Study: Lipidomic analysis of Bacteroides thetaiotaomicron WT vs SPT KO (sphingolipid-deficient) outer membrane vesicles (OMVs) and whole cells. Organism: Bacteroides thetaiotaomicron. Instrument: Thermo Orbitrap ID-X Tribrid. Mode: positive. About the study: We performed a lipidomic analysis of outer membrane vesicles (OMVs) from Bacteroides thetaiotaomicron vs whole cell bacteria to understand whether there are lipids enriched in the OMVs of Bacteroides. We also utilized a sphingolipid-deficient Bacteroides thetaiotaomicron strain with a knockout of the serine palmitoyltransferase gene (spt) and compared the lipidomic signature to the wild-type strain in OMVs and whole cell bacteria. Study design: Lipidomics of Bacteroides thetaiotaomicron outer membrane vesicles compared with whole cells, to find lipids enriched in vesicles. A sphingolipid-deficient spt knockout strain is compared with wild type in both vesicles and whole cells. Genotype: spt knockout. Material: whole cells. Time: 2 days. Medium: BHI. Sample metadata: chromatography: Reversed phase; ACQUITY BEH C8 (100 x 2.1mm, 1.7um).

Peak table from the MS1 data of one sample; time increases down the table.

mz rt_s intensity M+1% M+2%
976.311 463 5.4e4 - -
995.142 463 3.0e5 122 -
818.380 463 2.8e5 34 -
1324.360 463 2.7e5 39 -
1331.842 463 2.0e5 80 -
1316.377 463 1.8e5 233 -
824.398 463 1.8e5 - -
1003.125 463 1.7e5 137 -
1305.387 463 1.6e5 146 -
1310.361 463 1.5e5 165 -
708.401 463 1.3e5 62 -
998.150 463 1.3e5 113 -
987.159 463 1.2e5 101 -
992.133 463 9.9e4 133 -
908.324 463 9.4e4 - -
733.395 463 9.3e4 - -
597.484 463 8.9e4 - -
379.683 463 8.8e4 - -
1366.339 463 8.7e4 110 -
715.408 463 8.6e4 - -
1350.331 463 8.6e4 - -
763.389 463 8.1e4 - -
600.520 463 7.8e4 - -
747.381 463 7.2e4 - -
1058.111 463 7.0e4 101 -
1400.830 463 6.7e4 - -
718.417 463 6.3e4 - -
1074.119 463 6.1e4 - -
745.905 463 5.8e4 - -
1394.876 463 5.5e4 - -
900.384 463 5.5e4 - -
1021.613 463 5.3e4 - -
732.365 463 5.1e4 - -
767.387 463 5.0e4 99 -
540.357 463 4.9e4 - -
748.411 464 1.8e5 - -
872.352 464 1.4e5 - -
271.227 464 1.3e5 - -
607.491 464 1.0e5 40 -
563.428 464 9.2e4 - -
558.473 464 9.0e4 - -
379.248 464 8.9e4 - -
749.402 464 8.8e4 97 -
812.529 464 7.2e4 - -
1368.843 464 7.2e4 202 -
431.663 464 7.1e4 - -
1365.411 464 7.0e4 - -
758.935 464 6.1e4 - -
438.671 464 5.4e4 - -
1046.681 464 1.1e5 103 -
847.357 464 7.3e4 - -
1076.645 464 6.9e4 140 -
740.949 464 6.1e4 - -
1048.621 464 5.7e4 - -
1080.657 464 5.2e4 - -
729.958 464 1.3e5 - -
1069.164 464 1.3e5 - -
1058.675 464 9.9e4 - -
795.502 464 4.9e4 - -
739.946 465 1.6e5 88 -
521.258 465 1.2e5 - -
257.211 465 9.1e4 - -
662.443 465 5.9e4 - -
748.431 465 5.1e4 - -
768.922 465 1.8e5 85 -
285.242 465 1.6e5 - -
757.932 465 1.4e5 - -
821.951 465 1.0e5 - -
842.444 465 9.1e4 102 -
1456.902 465 9.0e4 118 51
750.937 465 8.1e4 77 -
1484.902 465 4.9e4 97 -
728.955 465 3.1e5 75 -
1262.948 465 3.0e5 74 40
951.407 465 2.1e5 45 -
1440.937 465 1.7e5 82 35
650.951 465 1.5e5 82 -
813.467 465 1.4e5 88 -
1284.924 465 8.9e4 91 -
1462.918 465 8.8e4 90 -
670.442 465 8.5e4 - -
971.440 465 7.5e4 - -
690.918 465 7.2e4 73 -
1120.202 465 6.3e4 105 -
993.395 465 6.3e4 - -
1431.967 465 6.3e4 84 -
802.916 465 5.2e4 56 -
903.452 466 1.6e5 55 -
485.420 466 1.5e5 29 -
824.458 466 1.5e5 64 -
1447.936 466 1.1e5 61 37
1275.964 466 9.8e4 79 -
669.924 466 9.7e4 60 -
743.446 466 9.3e4 79 -
724.472 466 7.8e4 50 -
1131.194 466 7.5e4 137 -
685.548 466 6.7e4 - -
1053.691 466 6.4e4 - -
880.486 466 6.1e4 - -
1142.185 466 5.9e4 139 -
1478.883 466 5.5e4 90 -
432.885 466 2.1e5 - -
802.476 466 1.9e5 64 -
243.196 466 1.5e5 - -
965.423 466 1.2e5 56 -
564.463 466 1.2e5 - -
758.433 466 8.7e4 - -
692.487 466 7.9e4 - -
479.410 466 7.6e4 - -
560.489 467 1.9e5 33 -
313.274 467 1.4e5 - -
957.424 467 9.5e4 47 -
525.452 467 8.9e4 - -
368.389 467 2.1e5 29 -
991.815 467 1.6e5 54 -
523.376 467 1.5e5 28 -
906.427 467 6.6e4 - -
563.465 467 6.4e4 - -
684.482 467 5.8e4 - -
662.501 467 2.2e5 50 -
519.402 467 1.0e5 - -
390.371 467 7.0e4 - -
1049.857 467 5.2e4 66 -
925.711 468 1.3e5 50 -
661.941 468 6.3e4 - -
535.472 469 1.0e5 30 -
671.458 469 2.8e5 40 -
795.400 469 1.7e5 38 -
809.415 469 1.3e5 32 -
801.416 469 1.2e5 57 -
522.452 469 8.2e4 - -
747.445 469 7.8e4 70 -
739.446 469 7.5e4 - -
731.467 469 6.6e4 - -
1291.929 469 6.1e4 64 -
877.402 469 6.0e4 - -
863.387 469 5.7e4 - -
746.428 469 1.3e5 - -
815.432 469 8.2e4 46 -
768.410 469 8.0e4 - -
611.365 469 7.7e4 37 -
750.420 469 6.4e4 - -
851.403 469 4.7e4 - -
730.463 470 1.2e5 - -
734.533 470 1.0e5 46 -
640.588 470 9.0e4 41 -
569.418 471 1.4e5 37 -
358.891 471 6.8e4 - -
452.870 471 1.5e5 - -
406.896 471 9.8e4 - -
860.610 471 9.0e4 - -
458.275 471 4.8e4 - -
667.562 472 6.5e4 - -
484.856 472 4.9e4 - -
468.867 472 1.5e5 - -
288.922 472 9.5e4 - -
352.925 472 8.1e4 - -
454.851 472 8.0e4 - -
482.883 472 8.0e4 - -
474.884 472 7.4e4 - -
455.313 473 3.1e5 - -
457.272 473 1.8e5 - -
400.879 473 1.7e5 - -
859.606 473 1.3e5 - -
270.921 473 1.3e5 - -
386.864 473 1.2e5 - -
256.906 473 1.0e5 - -
414.895 473 9.4e4 - -
302.938 473 8.0e4 - -
428.852 473 7.3e4 - -
420.912 473 5.5e4 - -
298.894 473 4.8e4 - -
338.909 473 1.6e5 - -
597.484 473 1.4e5 36 -
332.892 473 1.3e5 - -
346.908 473 7.7e4 - -
364.908 473 8.6e4 - -
442.868 473 7.1e4 - -
234.950 473 6.9e4 - -
426.879 473 6.7e4 - -
470.840 473 4.9e4 - -
284.937 473 4.9e4 - -
504.838 473 4.9e4 - -
324.893 474 1.2e5 - -
318.876 474 9.0e4 - -
874.544 474 7.3e4 71 -
392.881 474 6.9e4 - -
605.475 474 6.6e4 - -
478.839 474 5.3e4 - -
536.854 474 5.2e4 - -
450.873 474 7.5e4 - -
246.944 474 7.0e4 - -
350.893 474 5.0e4 - -
533.418 475 2.2e5 30 -
440.894 475 5.7e4 - -
374.880 475 5.3e4 - -
619.491 475 1.1e5 41 -
541.429 475 9.7e4 35 -
378.924 475 6.1e4 - -
454.867 476 1.3e5 - -
